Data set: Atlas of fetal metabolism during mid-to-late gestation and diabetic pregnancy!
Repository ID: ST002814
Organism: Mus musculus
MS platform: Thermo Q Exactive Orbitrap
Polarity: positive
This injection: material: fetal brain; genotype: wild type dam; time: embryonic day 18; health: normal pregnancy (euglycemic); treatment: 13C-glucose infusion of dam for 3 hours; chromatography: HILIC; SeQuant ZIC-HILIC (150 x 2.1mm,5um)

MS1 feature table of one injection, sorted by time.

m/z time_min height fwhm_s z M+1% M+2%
364.8346 14.27 3.4e4 28 - - -
400.8938 14.27 1.8e4 25 - - -
386.8163 14.27 1.2e4 28 - - -
405.8485 14.27 1.1e4 25 - - -
190.9566 14.27 4.6e3 46 - - -
150.0578 14.27 4.5e3 39 - - -
468.8564 14.33 6.3e3 14 - - -
354.2829 14.33 5.1e3 49 - - -
246.2418 14.33 4.5e3 46 - - -
354.0218 14.45 6.0e3 42 - - -
198.1482 14.45 4.3e3 35 - - -
239.1479 14.51 7.2e3 102 - - -
103.1230 14.51 7.0e3 279 - - -
171.0879 14.57 5.6e3 92 - - -
536.1628 14.57 5.1e3 28 - - -
232.1897 14.57 4.4e3 57 - - -
286.1999 14.57 4.4e3 46 - - -
298.2725 14.57 4.4e3 18 - - -
206.1383 14.63 4.9e3 46 - - -
277.0937 14.75 6.8e3 179 - - -
288.2517 14.75 4.5e3 64 - - -
212.1755 14.80 2.8e4 32 - - -
212.0524 14.80 1.5e4 39 - - -
124.0035 14.80 7.2e3 296 - - -
267.9753 14.80 6.2e3 98 - - -
152.0700 14.80 5.4e3 106 - - -
81.0173 14.80 5.0e3 53 - - -
434.8899 14.86 2.2e4 25 - - -
417.8632 14.86 1.0e4 21 - - -
497.8858 14.86 9.7e3 25 - - -
219.9882 14.86 6.3e3 231 - - -
198.0161 14.86 4.1e3 25 - - -
439.8457 14.92 5.7e3 14 - - -
122.0962 14.92 5.0e3 32 - - -
453.9007 14.92 4.8e3 42 - - -
213.1226 14.92 4.8e3 63 - - -
100.0243 14.98 5.5e3 220 - - -
340.0396 14.98 5.0e3 56 - - -
136.1116 14.98 4.8e3 32 - - -
100.0394 14.98 4.7e3 35 - - -
422.8625 14.98 4.4e3 28 - - -
251.0533 14.98 4.2e3 42 - - -
212.0603 15.04 6.3e4 49 - - -
91.0541 15.04 5.1e3 32 - - -
103.0866 15.04 4.9e3 146 - - -
205.0035 15.04 4.5e3 28 - - -
209.0682 15.16 2.2e4 259 - - -
136.9457 15.16 5.8e3 217 - - -
204.1590 15.16 5.7e3 42 - - -
84.0810 15.16 4.5e3 28 - - -
212.1730 15.22 1.4e4 28 - - -
621.3161 15.22 7.6e3 32 - - -
180.9033 15.22 5.4e3 32 - - -
174.0755 15.22 4.4e3 35 - - -
141.0503 15.27 5.5e4 340 - - -
202.0677 15.27 9.6e3 293 - - -
223.9852 15.27 8.8e3 283 - - -
259.9616 15.27 8.2e3 220 - - -
122.0060 15.33 4.8e4 307 - - -
193.0941 15.33 4.5e4 286 - - -
274.0556 15.33 2.5e4 289 - - -
221.0224 15.33 6.5e3 147 - - -
216.1950 15.33 5.0e3 49 - - -
355.9433 15.33 4.5e3 21 - - -
309.0928 15.33 4.3e3 17 - - -
212.1377 15.39 1.5e4 77 - - -
432.8849 15.39 7.3e3 203 - - -
300.2007 15.39 5.8e3 53 - - -
78.9560 15.39 4.9e3 102 - - -
199.9892 15.39 4.5e3 31 - - -
212.0719 15.45 1.9e4 17 - - -
200.1274 15.45 7.2e3 317 - - -
291.0672 15.51 1.6e4 285 - - -
239.9630 15.51 1.0e4 279 - - -
200.2003 15.51 6.6e3 281 - - -
220.9185 15.51 5.1e3 112 - - -
212.0132 15.56 1.9e4 25 - - -
104.0821 15.56 5.3e3 118 - - -
252.0477 15.56 5.1e3 148 - - -
191.1270 15.56 4.6e3 35 - - -
227.1380 15.56 4.3e3 49 - - -
156.9900 15.63 1.1e4 159 - - -
171.9922 15.63 9.9e3 102 - - -
195.9733 15.63 7.1e3 241 - - -
240.9966 15.63 6.2e3 32 - - -
709.7881 15.63 5.2e3 28 - - -
230.1738 15.63 4.9e3 46 - - -
284.1953 15.63 4.7e3 25 - - -
212.1293 15.68 5.7e4 28 1 7 -
290.0332 15.68 1.3e4 289 - - -
221.0161 15.68 1.3e4 286 - - -
419.9128 15.68 5.2e3 25 - - -
279.0920 15.68 4.9e3 105 - - -
212.3411 15.74 6.1e3 95 - - -
100.0394 15.74 4.5e3 39 - - -
143.0479 15.80 9.7e3 316 - - -
253.1462 15.80 4.5e3 46 - - -
212.0618 15.86 6.0e4 49 - - -
137.9798 15.92 5.9e3 228 - - -
352.9698 15.92 5.5e3 147 - - -
288.2517 15.92 4.9e3 70 - - -
122.0962 15.92 4.5e3 21 - - -
212.0739 15.98 2.3e4 28 - - -
212.1168 15.98 2.0e4 87 - - -
280.9825 15.98 9.4e3 255 - - -
450.0080 15.98 7.8e3 156 - - -
331.9426 15.98 5.8e3 179 - - -
375.9355 16.03 1.6e4 213 - - -
370.9802 16.03 1.0e4 241 - - -
211.8473 16.03 6.1e3 132 - - -
180.9033 16.03 4.8e3 56 - - -
110.0600 16.03 4.6e3 53 - - -
212.0686 16.10 1.5e4 83 - - -
130.0647 16.10 4.0e3 28 - - -
453.9007 16.15 5.8e3 80 - - -
227.1993 16.15 5.0e3 46 - - -
118.0903 16.15 4.6e3 32 - - -
212.1206 16.21 1.2e4 86 - - -
300.9217 16.21 1.2e4 185 - - -
311.9433 16.21 6.7e3 122 - - -
155.9896 16.21 5.4e3 164 - - -
113.0708 16.21 5.4e3 151 - - -
251.0533 16.21 4.8e3 46 - - -
155.0697 16.21 4.8e3 32 - - -
297.9587 16.27 3.2e4 227 - - -
212.1350 16.27 1.3e4 76 - - -
403.9359 16.27 9.3e3 192 - - -
452.8788 16.27 6.6e3 160 - - -
545.9965 16.27 6.3e3 161 - - -
201.1588 16.27 5.7e3 163 - - -
536.1625 16.27 5.1e3 81 - - -
214.1794 16.27 5.1e3 38 - - -
355.9435 16.27 4.5e3 42 - - -
351.9356 16.32 2.8e4 199 - - -
346.9802 16.32 2.3e4 178 - - -
186.1846 16.32 5.5e3 42 - - -
223.9791 16.32 5.2e3 125 - - -
212.1270 16.39 6.3e4 118 1 7 -
212.0506 16.39 1.2e4 42 - - -
157.0279 16.39 1.2e4 347 - - -
373.9433 16.39 9.3e3 220 - - -
180.0021 16.39 7.5e3 139 - - -
154.9896 16.39 6.2e3 179 - - -
222.1115 16.39 4.3e3 38 - - -
215.0153 16.39 4.1e3 25 - - -
232.1898 16.45 5.2e3 34 - - -
282.9716 16.45 5.1e3 79 - - -
156.9900 16.50 6.3e3 45 - - -
206.1382 16.50 5.2e3 41 - - -
88.0580 16.50 4.7e3 35 - - -
198.0160 16.50 4.7e3 38 - - -
205.1177 16.50 4.6e3 17 - - -
212.0585 16.56 5.1e4 59 - - -
225.0193 16.56 6.1e3 231 - - -
216.1950 16.56 4.4e3 39 - - -
250.9930 16.62 2.7e4 171 - - -
174.0003 16.62 2.0e4 192 - - -
203.9928 16.62 7.3e3 185 - - -
213.1840 16.62 5.3e3 199 - - -
197.0080 16.68 1.4e4 276 - - -
454.8675 16.68 6.0e3 182 - - -
81.0173 16.68 5.9e3 108 - - -
281.9692 16.68 5.7e3 146 - - -
240.0470 16.68 5.6e3 111 - - -
198.0963 16.68 4.6e3 38 - - -
251.9769 16.74 2.1e4 192 - - -
378.8988 16.74 1.5e4 196 - - -
245.0189 16.74 9.3e3 192 - - -
144.0424 16.74 6.9e3 209 - - -
260.9964 16.74 6.8e3 164 - - -
239.1479 16.74 5.9e3 28 - - -
253.9656 16.74 5.3e3 42 - - -
254.0625 16.74 4.6e3 31 - - -
226.1790 16.74 4.6e3 69 - - -
137.9833 16.79 3.6e4 303 - - -
437.9228 16.79 7.6e3 161 - - -
277.0936 16.79 4.9e3 55 - - -
113.0596 16.79 4.6e3 69 - - -
274.9926 16.85 2.9e4 210 - - -
233.9667 16.85 1.4e4 189 - - -
277.9562 16.85 9.6e3 185 - - -
183.1372 16.85 5.1e3 135 - - -
286.1999 16.85 5.0e3 58 - - -
321.9112 16.85 4.9e3 79 - - -
174.0128 16.85 4.8e3 34 - - -
198.0002 16.91 3.5e4 234 - - -
269.0032 16.91 1.1e4 160 - - -
257.9662 16.91 8.5e3 221 - - -
275.9768 16.91 7.8e3 203 - - -
325.9590 16.91 7.5e3 185 - - -
294.0238 16.91 6.2e3 87 - - -
419.9131 16.91 5.6e3 69 - - -
140.0207 16.91 5.5e3 164 - - -
91.0539 16.91 4.7e3 125 - - -
130.0647 16.91 4.4e3 31 - - -
273.9587 16.96 4.5e4 206 - - -
212.1048 16.96 4.3e4 89 - - -
173.0163 16.96 1.6e4 181 - - -
247.9818 16.96 1.2e4 192 - - -
216.0472 16.96 6.9e3 156 - - -
